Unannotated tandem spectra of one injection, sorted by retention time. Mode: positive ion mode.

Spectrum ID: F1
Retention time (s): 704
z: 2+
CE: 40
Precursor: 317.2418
#peak_mz  Int. %
56.9656  90
57.0705  24
84.9602  85
158.9278  60
176.9386  23
186.9230  31
204.9343  70
213.5580  90
213.5843  56
216.0182  27
222.9440  28
295.1105  46
302.2608  41
313.2068  35
317.2446  31
321.2095  23
335.1882  100
339.2202  30

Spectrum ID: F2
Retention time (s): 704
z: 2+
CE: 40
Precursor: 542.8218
#peak_mz  Int. %
84.9603  31
158.9278  28
186.9229  28
204.9335  12
214.9176  53
232.9284  100
236.9207  9
250.9392  40
282.9056  20
300.9464  13
362.8859  16
380.8958  13
412.8629  14
474.8333  43
492.8447  34
512.6926  14
529.3142  11
585.1475  11

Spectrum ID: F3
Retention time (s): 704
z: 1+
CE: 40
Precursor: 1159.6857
#peak_mz  Int. %
128.8471  4
183.1377  1
221.7635  1
300.9214  3
300.9792  8
353.6792  2
396.1027  2
712.3134  2
1159.6825  100

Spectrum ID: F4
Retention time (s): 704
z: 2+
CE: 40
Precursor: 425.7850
#peak_mz  Int. %
84.9603  15
86.0970  53
125.0001  20
158.9281  18
163.0156  24
213.3773  16
213.4039  13
214.9177  12
232.9285  34
250.9389  13
319.1946  100
320.1976  18
337.2052  70
349.2414  20
367.2526  20
502.3283  16
532.3762  73
533.3814  19

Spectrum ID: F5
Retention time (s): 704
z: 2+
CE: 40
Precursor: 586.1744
#peak_mz  Int. %
84.9603  30
158.9277  28
186.9227  15
192.8895  19
214.5230  26
214.5491  22
214.9175  30
220.8843  23
232.9282  61
238.8942  42
250.9388  26
256.9048  41
306.2797  26
319.1941  31
337.2063  20
540.1699  19
563.1726  100
563.6749  36

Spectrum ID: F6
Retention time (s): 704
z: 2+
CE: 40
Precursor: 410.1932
#peak_mz  Int. %
84.9602  25
86.0969  19
158.9279  34
186.9229  21
204.9337  12
214.7155  12
214.9178  25
232.9283  61
233.9319  23
250.9388  23
317.1790  15
319.1945  70
337.2047  45
363.8889  20
364.8844  14
387.1906  100
387.6921  44
502.3289  34

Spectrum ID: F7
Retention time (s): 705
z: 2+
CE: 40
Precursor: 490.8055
#peak_mz  Int. %
84.9603  21
158.9280  33
176.9387  7
186.9230  28
204.9337  14
214.9178  47
232.9284  100
246.9439  8
250.9389  37
319.1949  8
344.8760  10
362.8860  47
376.9021  6
380.8969  30
458.8563  8
467.2110  11
467.7054  6
468.2131  6

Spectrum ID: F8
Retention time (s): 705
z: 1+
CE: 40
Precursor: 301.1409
#peak_mz  Int. %
56.9655  3
84.9603  12
88.9530  2
158.9282  2
180.8937  3
198.9051  2
222.8996  3
226.9005  1
228.9128  1
232.9279  2
240.9108  3
254.8940  3
269.0670  1
272.8547  1
272.9049  3
273.0283  2
291.0385  1
301.1408  100

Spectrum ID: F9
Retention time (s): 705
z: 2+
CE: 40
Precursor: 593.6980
#peak_mz  Int. %
84.9602  19
86.0970  27
158.9279  38
186.9228  24
204.9334  14
214.1739  21
214.9177  42
232.9283  100
250.9387  38
309.3271  15
310.3102  57
310.9153  15
362.8859  19
502.3302  12
575.5031  43
593.6973  36
611.8937  58
972.4808  17

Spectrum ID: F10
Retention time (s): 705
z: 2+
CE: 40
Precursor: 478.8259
#peak_mz  Int. %
71.0736  5
86.0970  34
95.0860  5
125.0000  11
136.9311  6
154.9418  6
163.0155  16
192.8888  7
298.9841  5
300.0842  9
309.0893  12
313.2058  5
319.1946  10
337.2054  6
400.9465  6
456.2170  100
456.7187  29
473.1289  6

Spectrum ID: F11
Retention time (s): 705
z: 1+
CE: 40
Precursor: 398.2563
#peak_mz  Int. %
56.9655  18
57.0707  4
71.0736  10
71.9525  4
86.0969  44
98.9848  4
110.9757  6
125.0000  16
128.9859  3
163.0156  16
180.9572  4
184.0736  6
313.2048  10
319.1943  100
320.1977  12
337.2048  64
338.2072  8
351.2202  7

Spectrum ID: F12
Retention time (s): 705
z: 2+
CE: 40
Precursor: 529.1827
#peak_mz  Int. %
81.0705  15
84.9602  29
86.0969  35
95.0860  16
158.9278  40
186.9228  25
204.9334  16
214.9177  36
232.9283  100
250.9387  39
310.9155  25
481.9359  62
502.3294  15
506.1790  31
506.6779  12
575.5032  40
576.5065  17
842.5222  24

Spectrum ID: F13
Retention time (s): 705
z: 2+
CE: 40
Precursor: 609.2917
#peak_mz  Int. %
84.9600  2
158.9277  5
186.9227  4
214.9174  9
218.9104  2
221.6513  3
221.6735  3
232.9279  13
236.9202  8
250.9393  6
300.9542  4
306.2768  2
366.8790  2
384.8863  2
474.8365  3
478.8238  6
496.8365  5
609.2910  100

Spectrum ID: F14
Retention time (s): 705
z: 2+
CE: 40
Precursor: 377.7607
#peak_mz  Int. %
56.9656  7
84.9603  4
85.0291  3
97.0289  5
98.9757  8
140.0233  3
158.9278  6
158.9967  6
186.9228  3
214.9189  6
215.9211  3
232.9284  9
233.9318  6
283.1943  9
336.2213  5
354.2317  4
363.8882  3
377.7606  100

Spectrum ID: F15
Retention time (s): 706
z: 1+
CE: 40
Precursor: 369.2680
#peak_mz  Int. %
56.9655  22
71.9526  3
84.9602  15
158.9280  7
176.9389  3
204.9348  3
214.9189  3
232.9275  11
250.9386  5
300.9578  6
313.2045  4
317.1793  4
337.2000  3
337.2419  26
338.2459  3
355.2094  3
355.2519  100
356.2554  13

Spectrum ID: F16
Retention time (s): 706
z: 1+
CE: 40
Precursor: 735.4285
#peak_mz  Int. %
136.9311  48
154.9417  42
158.9282  35
172.9522  21
186.9227  27
210.9688  27
213.9196  50
213.9454  24
214.9180  52
228.9793  20
232.9282  81
250.9391  31
300.9737  19
319.1932  21
337.2046  18
455.1866  48
473.1979  100
474.8322  27

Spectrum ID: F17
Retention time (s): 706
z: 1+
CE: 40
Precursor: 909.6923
#peak_mz  Int. %
75.9057  1
101.0735  2
101.0796  2
220.1372  2
220.1572  3
220.1784  2
232.2714  1
287.8106  1
300.9433  4
300.9969  2
863.4222  2
877.9910  1
909.6977  100

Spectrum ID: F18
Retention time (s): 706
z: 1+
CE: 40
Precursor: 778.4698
#peak_mz  Int. %
56.9656  7
118.9209  8
136.9312  82
154.9418  88
172.9525  35
184.0736  10
192.9577  20
210.9682  55
216.0312  11
228.9786  28
319.1949  35
337.2051  26
399.1613  8
442.2047  8
455.1870  50
473.1977  100
487.2149  7
778.4687  67

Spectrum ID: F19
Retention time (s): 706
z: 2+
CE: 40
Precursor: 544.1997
#peak_mz  Int. %
81.0703  7
84.9603  19
158.9280  14
186.9228  10
214.9177  18
216.2334  11
216.2600  11
232.9283  38
250.9394  16
274.0521  8
313.2045  8
319.1958  18
337.2058  15
362.8841  7
498.1936  36
498.6946  14
507.1992  100
507.7000  48

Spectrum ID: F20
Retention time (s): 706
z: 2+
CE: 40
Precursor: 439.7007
#peak_mz  Int. %
67.0549  11
81.0706  12
136.9312  24
154.9418  21
172.9526  12
210.9683  17
214.1883  20
228.9795  12
232.9284  11
319.1945  36
337.2056  26
378.2093  100
379.2126  24
416.6992  92
417.2007  39
455.1873  33
473.1979  70
474.2025  15

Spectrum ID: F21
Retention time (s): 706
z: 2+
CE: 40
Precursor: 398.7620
#peak_mz  Int. %
56.9656  14
57.0707  4
71.0737  7
86.0970  41
125.0001  14
163.0157  16
184.0738  6
213.4773  11
313.2053  9
319.1946  100
320.1979  17
337.2051  60
338.2077  10
351.2226  4
419.2556  5
478.3295  71
479.3324  15
502.3292  4

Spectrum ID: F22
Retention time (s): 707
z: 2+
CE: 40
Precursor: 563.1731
#peak_mz  Int. %
84.9602  28
158.9277  15
186.9229  13
214.9180  22
232.9283  43
250.9390  18
313.2048  15
319.1944  37
337.2052  25
400.9461  17
468.1491  13
489.1541  16
512.1559  21
517.1669  24
540.1677  24
540.6719  13
549.1769  17
563.1719  100

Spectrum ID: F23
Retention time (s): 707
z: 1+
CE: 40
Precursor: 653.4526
#peak_mz  Int. %
87.0772  24
145.1696  23
214.9180  32
232.9291  74
250.9386  41
300.9711  100
317.1778  48
319.1942  69
503.3366  29
610.9304  29

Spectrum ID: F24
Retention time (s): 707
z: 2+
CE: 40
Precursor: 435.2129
#peak_mz  Int. %
84.9603  12
98.9759  10
136.9310  8
158.9279  10
214.3437  19
232.9285  17
313.2042  12
319.1950  9
375.1902  13
396.7339  54
397.2380  9
405.7375  8
411.7061  17
412.2091  100
412.7106  43
413.2148  12
419.7378  29
426.2057  10

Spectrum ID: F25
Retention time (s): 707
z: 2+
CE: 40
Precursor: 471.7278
#peak_mz  Int. %
81.0705  51
86.0969  87
95.0859  48
214.5152  71
232.9286  50
252.8873  39
270.8976  43
313.2050  54
319.1943  51
326.8877  70
385.9619  62
441.1252  49
448.2307  51
448.7252  47
449.2258  39
456.2167  69
502.3287  100
575.5042  83

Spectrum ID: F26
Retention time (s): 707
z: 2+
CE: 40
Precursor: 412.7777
#peak_mz  Int. %
84.9602  45
86.0970  75
97.0653  51
109.0653  47
215.5349  43
218.9109  37
232.9285  91
236.9217  87
250.9387  44
282.9052  100
319.1946  95
321.2101  69
337.2050  75
339.2205  90
366.8794  67
384.8896  46
504.3450  64
506.3603  61

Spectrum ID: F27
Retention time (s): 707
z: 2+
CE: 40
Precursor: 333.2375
#peak_mz  Int. %
56.9656  12
57.0707  17
71.0862  14
84.9602  21
95.0862  10
158.9277  19
214.1220  12
232.9283  25
241.1111  35
250.9400  10
259.1216  12
295.1108  18
313.2062  16
317.2420  16
322.8664  11
333.2379  100
353.1993  18
371.2108  11

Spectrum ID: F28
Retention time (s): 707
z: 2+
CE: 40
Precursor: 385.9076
#peak_mz  Int. %
56.9656  21
57.0707  17
84.9603  50
85.0291  19
158.9277  54
186.9242  24
204.9339  21
214.0395  23
214.0650  96
232.9284  100
241.1120  23
250.9392  41
300.9551  32
313.2050  28
321.2103  17
339.2192  37
353.1988  40
371.2127  22

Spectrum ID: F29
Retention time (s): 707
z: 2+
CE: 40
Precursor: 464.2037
#peak_mz  Int. %
67.0550  28
81.0705  33
86.0970  88
95.0861  32
125.0001  25
163.0157  28
292.9054  24
309.6230  26
310.9160  73
328.9265  26
369.9892  36
425.1525  91
440.7380  42
443.1632  99
449.1517  26
502.3294  100
503.3325  27
575.5044  32

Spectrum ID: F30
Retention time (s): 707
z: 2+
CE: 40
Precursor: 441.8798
#peak_mz  Int. %
84.9603  25
136.9308  5
158.9278  38
176.9383  10
186.9229  25
204.9336  15
214.9178  43
216.8264  6
232.9284  100
246.9441  7
250.9389  38
344.8760  5
362.8854  24
380.8973  18
428.8651  5
446.8729  5
474.8315  14
492.8449  10

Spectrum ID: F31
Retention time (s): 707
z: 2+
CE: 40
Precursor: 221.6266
#peak_mz  Int. %
58.0659  36
70.9811  7
84.9603  62
90.9772  39
96.0812  7
114.9182  18
132.9287  60
138.0914  12
160.9235  83
161.0123  8
174.9004  17
178.9342  45
188.9186  42
192.9112  21
196.9443  10
206.9290  100
214.1817  19
224.9395  67

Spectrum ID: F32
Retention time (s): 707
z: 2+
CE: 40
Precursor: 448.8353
#peak_mz  Int. %
84.9603  16
154.9420  11
158.9280  10
160.9237  48
178.9343  12
188.9186  88
206.9293  100
214.9176  15
224.9398  42
232.9282  29
318.8767  21
319.1954  16
336.8869  77
354.8979  42
425.2161  34
425.7177  20
426.2220  13
448.8334  16

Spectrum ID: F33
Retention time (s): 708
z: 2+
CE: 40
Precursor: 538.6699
#peak_mz  Int. %
84.9602  12
158.9279  25
186.9228  29
204.9333  16
213.3659  20
214.9177  33
232.9283  67
238.8940  17
250.9389  26
256.9046  15
350.2371  10
362.2366  13
474.8333  23
492.1944  98
492.8448  16
493.1985  16
585.1447  100
586.1481  20

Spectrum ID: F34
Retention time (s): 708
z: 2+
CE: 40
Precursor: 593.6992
#peak_mz  Int. %
84.9604  23
86.0969  24
158.9280  42
186.9231  25
204.9334  14
214.9178  52
232.9285  100
250.9388  42
300.9560  15
310.3102  35
310.9152  15
362.8855  16
380.8971  14
561.1460  14
575.5030  38
593.6979  45
611.8942  59
972.4819  17

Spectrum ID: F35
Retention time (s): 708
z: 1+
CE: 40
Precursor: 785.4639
#peak_mz  Int. %
86.0967  10
118.9209  10
136.9313  100
154.9417  97
172.9528  55
184.0737  38
190.9639  11
192.9582  19
210.9683  49
228.9787  41
300.9711  16
313.2057  12
319.1948  52
337.2058  42
449.2013  27
455.1867  42
473.1978  90
785.4608  67

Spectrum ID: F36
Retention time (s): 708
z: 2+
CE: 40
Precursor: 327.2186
#peak_mz  Int. %
56.9670  13
81.0722  7
84.9620  9
95.0877  6
149.0123  7
158.9280  6
196.1118  10
213.9051  7
232.9284  14
248.9003  9
295.1946  24
312.8977  7
313.2051  100
314.2094  9
317.1789  24
319.1946  13
331.2158  32
337.2050  9

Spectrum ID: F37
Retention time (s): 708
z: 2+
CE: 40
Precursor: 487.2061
#peak_mz  Int. %
95.0860  8
136.9312  29
154.9419  26
172.9521  13
192.9575  8
210.9684  20
228.9789  13
232.9282  17
319.1947  17
337.2044  11
448.2286  18
448.7294  13
455.1900  38
464.2049  31
464.7054  12
473.1291  43
473.1997  100
491.1384  11

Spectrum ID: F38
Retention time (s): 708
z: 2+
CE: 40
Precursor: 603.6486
#peak_mz  Int. %
158.9288  33
186.9241  31
204.9348  18
214.9196  37
232.9285  74
238.8954  22
250.9403  25
256.9056  18
300.9785  43
362.2390  26
474.8322  19
492.1946  100
492.8448  17
493.2033  25
585.1440  68
622.1568  19
711.4672  19
715.0986  60

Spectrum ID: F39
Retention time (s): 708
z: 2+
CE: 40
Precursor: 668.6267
#peak_mz  Int. %
158.9271  25
186.9224  38
214.9194  27
221.6458  56
221.6668  50
232.9296  41
300.9645  98
301.0263  29
318.9023  28
333.1504  32
374.3534  33
492.1952  100
585.1446  65
715.1166  33
755.8127  29

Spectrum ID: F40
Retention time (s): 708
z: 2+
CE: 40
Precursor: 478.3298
#peak_mz  Int. %
71.0736  6
81.0704  4
86.0969  43
95.0860  5
125.0000  14
154.9418  5
163.0155  19
184.0735  5
232.9283  6
300.0839  7
309.0891  8
313.2050  4
319.1943  8
337.2049  5
419.2557  6
456.2167  84
473.1294  4
478.3288  100

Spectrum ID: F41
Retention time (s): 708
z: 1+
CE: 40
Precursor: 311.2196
#peak_mz  Int. %
84.9603  24
158.9282  14
180.8885  9
190.8726  19
208.8835  59
214.9171  6
226.8939  44
232.9282  27
236.8787  13
236.9062  6
250.9405  15
254.8896  11
264.8731  66
265.8743  6
278.8887  8
282.8835  27
296.9298  8
311.2199  100

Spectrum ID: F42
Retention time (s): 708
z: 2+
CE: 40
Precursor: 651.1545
#peak_mz  Int. %
95.8920  20
186.9242  21
219.1497  39
219.1699  47
219.1900  25
232.9278  51
247.4138  20
250.9390  25
300.9607  80
319.1941  31
337.2354  70
338.2389  100
362.8864  21
393.2598  31
394.2656  31
540.1352  38
604.5183  38
614.1511  29

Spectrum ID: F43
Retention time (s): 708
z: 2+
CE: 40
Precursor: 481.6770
#peak_mz  Int. %
84.9603  11
188.9188  10
206.9298  10
217.7563  12
220.8855  10
232.9282  17
238.8942  26
256.9050  21
319.1944  15
337.2057  11
378.2092  95
379.2127  22
449.1528  21
458.2156  92
458.7179  45
459.2175  18
585.1452  100
586.1479  23

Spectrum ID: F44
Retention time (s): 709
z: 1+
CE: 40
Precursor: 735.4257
#peak_mz  Int. %
84.9602  15
136.9314  41
154.9415  43
158.9281  23
172.9531  19
186.9232  22
210.9683  27
214.9178  38
228.9792  23
232.9282  74
250.9390  20
300.9431  18
300.9859  16
319.1949  17
455.1885  57
473.1974  100
474.8344  20
492.8445  14

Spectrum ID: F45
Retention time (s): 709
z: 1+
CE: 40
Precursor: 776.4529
#peak_mz  Int. %
136.9311  100
154.9418  94
172.9525  40
192.9589  16
210.9687  56
228.9789  24
232.9279  12
274.2412  11
300.9326  17
300.9964  20
317.1794  21
319.1949  19
337.2043  22
453.1707  54
455.1866  33
471.1829  29
473.1991  61
776.4549  50

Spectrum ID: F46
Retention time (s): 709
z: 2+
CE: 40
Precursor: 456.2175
#peak_mz  Int. %
67.0550  10
81.0705  10
136.9314  14
154.9420  14
172.9528  8
298.9838  9
300.0841  17
309.0893  27
311.1900  10
313.2058  12
319.1946  40
320.1980  17
337.2054  29
338.2090  8
425.1528  10
443.1628  9
456.2175  100
473.1296  10

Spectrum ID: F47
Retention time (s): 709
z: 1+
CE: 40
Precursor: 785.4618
#peak_mz  Int. %
56.9659  8
136.9312  100
154.9421  91
172.9530  50
184.0752  30
192.9582  14
210.9679  43
228.9790  38
300.9644  33
313.8884  7
319.1945  59
337.2064  37
449.2011  13
455.1890  39
473.1981  88
665.7086  9
709.9347  8
785.4668  77

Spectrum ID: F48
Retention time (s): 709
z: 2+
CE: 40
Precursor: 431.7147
#peak_mz  Int. %
84.9602  12
136.9311  13
154.9416  12
210.9680  9
306.2792  7
319.1942  19
337.2045  12
350.2367  11
362.2362  13
408.7115  100
409.2133  43
409.7143  8
417.7169  7
422.7083  12
424.1916  14
431.7143  43
442.2029  7
473.1974  12

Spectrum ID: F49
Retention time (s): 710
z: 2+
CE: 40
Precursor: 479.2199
#peak_mz  Int. %
86.0955  5
136.9312  7
154.9416  7
192.8886  7
210.8990  7
232.9278  4
298.9832  6
300.0837  8
309.0889  13
313.2050  6
319.1942  11
337.2036  7
400.9457  7
456.2166  100
456.7183  42
457.2211  5
473.1288  7
575.5058  4

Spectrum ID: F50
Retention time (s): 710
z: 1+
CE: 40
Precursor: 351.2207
#peak_mz  Int. %
56.9650  16
84.9603  13
90.9772  11
110.9758  5
132.9286  14
158.9279  8
160.9235  30
178.9341  11
188.9185  25
206.9292  42
224.9396  23
232.9285  6
318.8763  7
319.1944  100
320.1971  8
336.8871  24
337.2048  72
351.2196  9

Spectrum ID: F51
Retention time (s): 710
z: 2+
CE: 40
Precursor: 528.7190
#peak_mz  Int. %
81.0704  16
84.9603  49
86.0970  24
95.0861  16
158.9279  44
186.9229  26
204.9332  16
214.9176  46
232.9281  100
250.9386  42
310.9162  17
319.1942  18
481.9363  53
506.1800  58
514.3285  25
528.7198  33
575.5042  41
842.5208  22

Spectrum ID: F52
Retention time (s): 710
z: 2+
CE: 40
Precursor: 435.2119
#peak_mz  Int. %
84.9602  14
154.9418  10
158.9281  18
186.9226  15
204.9339  13
213.5583  35
214.9173  10
232.9283  25
300.9617  10
313.2048  12
319.1938  13
396.7340  23
411.7087  10
412.2091  100
412.7101  46
413.2151  10
419.7403  13
426.2055  12

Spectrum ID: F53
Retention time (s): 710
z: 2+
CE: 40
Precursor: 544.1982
#peak_mz  Int. %
84.9601  27
104.1072  12
158.9282  26
186.9238  21
188.9189  10
204.9332  12
214.9166  33
232.9288  67
250.9391  31
300.9629  40
319.1964  16
337.2049  13
362.8879  11
498.1952  31
507.1990  100
507.7029  39
530.3044  14
710.2557  14

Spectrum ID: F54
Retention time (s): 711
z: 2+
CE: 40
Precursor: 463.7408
#peak_mz  Int. %
67.0549  25
81.0704  26
86.0969  66
95.0859  26
163.0156  23
309.6240  20
310.9160  49
313.2046  21
328.9264  22
369.9889  26
425.1522  68
440.7375  32
443.1631  74
449.1484  19
463.7410  100
502.3286  76
503.3321  21
575.5032  31

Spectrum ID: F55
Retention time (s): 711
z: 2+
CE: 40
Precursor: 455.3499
#peak_mz  Int. %
67.0548  18
81.0705  21
84.9601  17
95.0860  18
136.9312  23
154.9416  28
214.3905  26
232.9283  25
293.1801  18
309.0890  24
311.1896  41
319.1944  100
320.1979  14
329.2010  18
337.2052  64
337.2713  14
473.1972  29
599.5041  21

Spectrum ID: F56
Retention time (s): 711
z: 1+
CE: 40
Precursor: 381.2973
#peak_mz  Int. %
84.9602  73
88.9530  20
158.9278  65
162.9206  67
176.9385  19
180.9315  15
186.9225  22
204.9334  23
208.9258  20
214.1759  29
214.9175  22
218.9106  25
232.9283  79
236.9210  100
250.9383  46
254.9318  49
366.8795  27
381.2984  85

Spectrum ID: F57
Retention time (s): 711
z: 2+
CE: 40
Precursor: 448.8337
#peak_mz  Int. %
84.9603  14
158.9278  15
160.9236  46
178.9345  16
186.9231  12
188.9183  85
206.9291  100
214.9177  12
224.9396  41
232.9279  28
250.9391  12
318.8765  19
319.1947  9
336.8866  73
354.8973  41
425.2171  20
425.7183  11
448.8327  14

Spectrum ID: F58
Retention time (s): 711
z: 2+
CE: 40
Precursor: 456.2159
#peak_mz  Int. %
81.0703  10
95.0860  9
136.9311  9
154.9417  16
172.9526  9
217.7587  11
232.9283  13
300.0839  17
309.0894  24
311.1893  11
313.2057  11
319.1951  31
320.1985  12
337.2047  23
338.2064  9
443.1617  12
456.2171  100
473.1306  10

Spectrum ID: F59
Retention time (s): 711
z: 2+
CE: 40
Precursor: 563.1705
#peak_mz  Int. %
84.9603  45
158.9278  42
186.9224  34
188.9191  19
204.9339  18
214.9175  52
232.9283  93
250.9385  42
300.9479  34
319.1954  42
337.2050  25
362.8856  17
400.9464  20
416.0444  17
540.1682  34
549.1747  19
563.1716  100
710.5090  17

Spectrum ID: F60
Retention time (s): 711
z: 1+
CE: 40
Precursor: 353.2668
#peak_mz  Int. %
56.9655  25
71.9523  6
84.9601  28
158.9279  13
160.9233  5
174.9007  6
176.9387  6
186.9227  8
204.9334  7
216.7692  21
232.9276  16
300.9578  6
321.2100  62
322.2131  8
338.8818  6
339.2198  100
340.2238  10
353.2679  63

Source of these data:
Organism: Triticum aestivum
Instrument: Thermo Q Exactive HF-X Orbitrap
Strain: Zhoumai 22
Extract: 80% methanol
Method: positive polarity, C18
Material: grain
Run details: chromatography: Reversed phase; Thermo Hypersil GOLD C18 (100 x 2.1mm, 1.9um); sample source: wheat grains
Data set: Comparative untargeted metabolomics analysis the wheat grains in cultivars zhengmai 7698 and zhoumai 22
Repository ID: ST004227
